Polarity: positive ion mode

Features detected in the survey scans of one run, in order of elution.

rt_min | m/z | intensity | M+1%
15.97 | 531.406 | 4.1e1 | -
15.97 | 690.447 | 3.9e1 | -
15.97 | 688.414 | 2.9e1 | -
15.97 | 237.149 | 2.9e1 | -
15.97 | 872.493 | 2.7e1 | -
15.98 | 452.287 | 3.7e1 | -
15.98 | 481.335 | 3.6e1 | -
15.98 | 333.205 | 3.2e1 | -
15.98 | 678.385 | 3.1e1 | -
15.98 | 228.193 | 2.5e1 | -
15.98 | 271.269 | 2.3e1 | -
15.99 | 665.385 | 8.9e1 | -
15.99 | 573.488 | 7.5e1 | 57
15.99 | 335.256 | 5.8e1 | -
15.99 | 783.555 | 4.7e1 | -
15.99 | 352.321 | 4.6e1 | -
15.99 | 437.324 | 4.4e1 | -
15.99 | 905.501 | 3.1e1 | -
15.99 | 105.954 | 2.7e1 | -
16.00 | 313.268 | 6.5e1 | 19
16.00 | 871.504 | 5.0e1 | -
16.00 | 486.255 | 3.5e1 | 69
16.00 | 682.386 | 3.1e1 | -
16.00 | 547.431 | 2.8e1 | -
16.01 | 906.567 | 5.7e1 | -
16.01 | 911.534 | 5.6e1 | -
16.01 | 865.469 | 4.5e1 | -
16.01 | 705.422 | 3.3e1 | -
16.01 | 960.655 | 3.1e1 | -
16.01 | 887.474 | 2.6e1 | -
16.02 | 831.476 | 4.9e1 | -
16.02 | 935.619 | 3.8e1 | -
16.02 | 507.400 | 3.0e1 | -
16.02 | 860.503 | 2.7e1 | -
16.02 | 312.314 | 5.5e1 | -
16.02 | 811.493 | 4.2e1 | -
16.02 | 860.519 | 3.3e1 | 55
16.02 | 293.275 | 3.1e1 | -
16.02 | 184.985 | 2.6e1 | -
16.03 | 426.393 | 4.9e1 | -
16.03 | 621.263 | 4.4e1 | -
16.03 | 691.462 | 2.6e1 | -
16.04 | 335.253 | 5.3e1 | -
16.04 | 282.272 | 4.2e1 | -
16.04 | 200.163 | 2.9e1 | -
16.05 | 865.484 | 3.2e1 | -
16.05 | 832.479 | 2.9e1 | -
16.05 | 731.507 | 2.7e1 | -
16.06 | 383.358 | 6.5e1 | -
16.06 | 573.478 | 5.6e1 | -
16.06 | 609.446 | 2.8e1 | -
16.06 | 872.492 | 2.5e1 | 46
16.07 | 604.401 | 2.4e1 | -
16.07 | 237.155 | 2.3e1 | -
16.07 | 391.282 | 4.8e1 | -
16.08 | 471.249 | 4.9e1 | -
16.08 | 782.553 | 4.8e1 | -
16.08 | 289.180 | 3.3e1 | -
16.09 | 383.363 | 8.0e1 | -
16.09 | 289.174 | 2.8e1 | -
16.10 | 757.555 | 5.8e1 | -
16.10 | 229.137 | 4.7e1 | -
16.10 | 343.225 | 2.4e1 | -
16.10 | 582.402 | 2.3e1 | -
16.11 | 615.406 | 5.1e1 | -
16.11 | 419.300 | 2.8e1 | -
16.12 | 170.097 | 3.4e1 | -
16.12 | 581.890 | 2.3e1 | -
16.13 | 102.091 | 3.1e1 | -
16.13 | 182.187 | 2.7e1 | -
16.13 | 273.164 | 2.5e1 | -
16.13 | 557.400 | 2.4e1 | 67
16.13 | 717.549 | 2.9e1 | -
16.14 | 383.259 | 5.7e1 | -
16.14 | 559.880 | 3.1e1 | -
16.14 | 783.566 | 3.1e1 | -
16.14 | 271.264 | 2.6e1 | -
16.14 | 710.373 | 2.3e1 | -
16.15 | 316.197 | 4.6e1 | -
16.15 | 451.283 | 3.7e1 | -
16.16 | 188.958 | 3.9e1 | -
16.16 | 243.882 | 2.8e1 | -
16.17 | 317.205 | 5.8e1 | 26
16.17 | 315.192 | 4.0e1 | -
16.17 | 782.570 | 3.9e1 | -
16.17 | 190.958 | 3.8e1 | -
16.17 | 341.206 | 3.1e1 | -
16.17 | 207.152 | 2.8e1 | -
16.17 | 677.406 | 2.6e1 | -
16.18 | 599.407 | 8.0e1 | -
16.18 | 570.504 | 7.2e1 | -
16.18 | 639.267 | 5.4e1 | 34
16.18 | 381.240 | 4.3e1 | -
16.18 | 758.566 | 3.6e1 | -
16.18 | 616.400 | 3.4e1 | -
16.18 | 537.868 | 3.0e1 | -
16.18 | 382.241 | 2.8e1 | -
16.18 | 105.955 | 2.6e1 | -
16.18 | 557.404 | 2.5e1 | -
16.18 | 584.413 | 7.9e1 | -
16.18 | 585.422 | 6.9e1 | -
16.18 | 567.411 | 5.8e1 | -
16.18 | 618.420 | 4.4e1 | 37
16.18 | 582.396 | 3.9e1 | -
16.18 | 571.500 | 3.7e1 | -
16.18 | 568.417 | 3.6e1 | -
16.18 | 535.389 | 3.2e1 | -
16.18 | 359.228 | 3.0e1 | -
16.18 | 366.251 | 2.8e1 | -
16.18 | 1057.711 | 2.8e1 | -
16.18 | 445.310 | 2.6e1 | -
16.18 | 705.442 | 2.5e1 | -
16.19 | 349.246 | 4.7e1 | -
16.19 | 714.456 | 4.1e1 | -
16.19 | 335.253 | 2.8e1 | -
16.19 | 392.278 | 2.7e1 | -
16.19 | 215.129 | 2.5e1 | -
16.20 | 583.411 | 7.2e1 | -
16.20 | 149.024 | 5.2e1 | -
16.20 | 620.250 | 2.4e1 | -
16.21 | 780.548 | 8.7e1 | 51
16.21 | 229.140 | 4.5e1 | -
16.21 | 415.309 | 3.3e1 | -
16.21 | 674.432 | 3.3e1 | -
16.21 | 1013.689 | 3.0e1 | -
16.21 | 690.443 | 2.8e1 | -
16.21 | 102.091 | 2.7e1 | -
16.21 | 750.569 | 2.5e1 | -
16.22 | 413.372 | 1.0e2 | -
16.22 | 142.096 | 3.8e1 | -
16.22 | 672.419 | 2.9e1 | -
16.23 | 434.335 | 5.8e1 | -
16.23 | 399.309 | 3.7e1 | -
16.23 | 426.369 | 3.6e1 | -
16.23 | 513.377 | 2.9e1 | -
16.24 | 754.517 | 7.0e1 | 47
16.24 | 695.372 | 5.5e1 | -
16.24 | 414.382 | 3.5e1 | -
16.24 | 757.544 | 3.4e1 | -
16.24 | 1008.723 | 2.4e1 | -
16.24 | 415.315 | 4.5e1 | -
16.24 | 964.706 | 3.6e1 | 69
16.24 | 282.276 | 2.8e1 | -
16.24 | 491.355 | 2.6e1 | -
16.24 | 740.537 | 2.5e1 | -
16.24 | 730.521 | 2.4e1 | -
16.25 | 142.094 | 4.0e1 | -
16.25 | 493.833 | 3.8e1 | -
16.25 | 515.848 | 3.4e1 | -
16.25 | 143.957 | 2.6e1 | -
16.25 | 412.334 | 2.5e1 | -
16.27 | 920.677 | 3.8e1 | 53
16.27 | 969.664 | 3.5e1 | 66
16.29 | 680.299 | 8.2e1 | -
16.29 | 721.271 | 7.8e1 | -
16.29 | 389.129 | 6.7e1 | -
16.29 | 613.436 | 5.3e1 | -
16.29 | 1252.524 | 5.1e1 | 56
16.29 | 745.266 | 4.6e1 | -
16.29 | 688.267 | 8.3e1 | -
16.29 | 257.127 | 7.8e1 | -
16.29 | 728.288 | 7.0e1 | -
16.29 | 715.200 | 6.9e1 | -
16.29 | 670.263 | 6.0e1 | -
16.29 | 596.259 | 5.9e1 | -
16.29 | 661.266 | 5.5e1 | -
16.29 | 627.278 | 5.2e1 | -
16.29 | 704.277 | 5.2e1 | -
16.29 | 925.653 | 3.8e1 | -
16.29 | 733.262 | 3.8e1 | -
16.29 | 763.162 | 2.3e1 | -
16.30 | 707.282 | 8.6e1 | 51
16.30 | 662.291 | 8.2e1 | -
16.30 | 581.236 | 7.7e1 | -
16.30 | 677.266 | 7.6e1 | -
16.30 | 679.294 | 7.4e1 | -
16.30 | 698.313 | 6.6e1 | -
16.30 | 693.262 | 6.5e1 | -
16.30 | 723.279 | 6.1e1 | -
16.30 | 751.165 | 6.0e1 | 39
16.30 | 727.261 | 5.3e1 | -
16.30 | 1321.498 | 4.6e1 | -
16.30 | 740.282 | 4.3e1 | -
16.30 | 320.132 | 3.7e1 | -
16.30 | 328.131 | 3.6e1 | -
16.30 | 724.293 | 3.6e1 | -
16.30 | 575.253 | 2.6e1 | -
16.30 | 303.626 | 2.3e1 | -
16.31 | 659.277 | 8.9e1 | -
16.31 | 710.280 | 6.8e1 | -
16.31 | 679.282 | 6.4e1 | -
16.31 | 729.281 | 6.2e1 | -
16.31 | 1251.528 | 6.1e1 | -
16.31 | 714.305 | 4.6e1 | -
16.31 | 722.276 | 3.9e1 | -
16.31 | 319.635 | 3.8e1 | -
16.31 | 751.289 | 3.3e1 | -
16.31 | 737.249 | 3.2e1 | -
16.31 | 726.288 | 2.9e1 | -
16.31 | 1243.529 | 2.6e1 | -
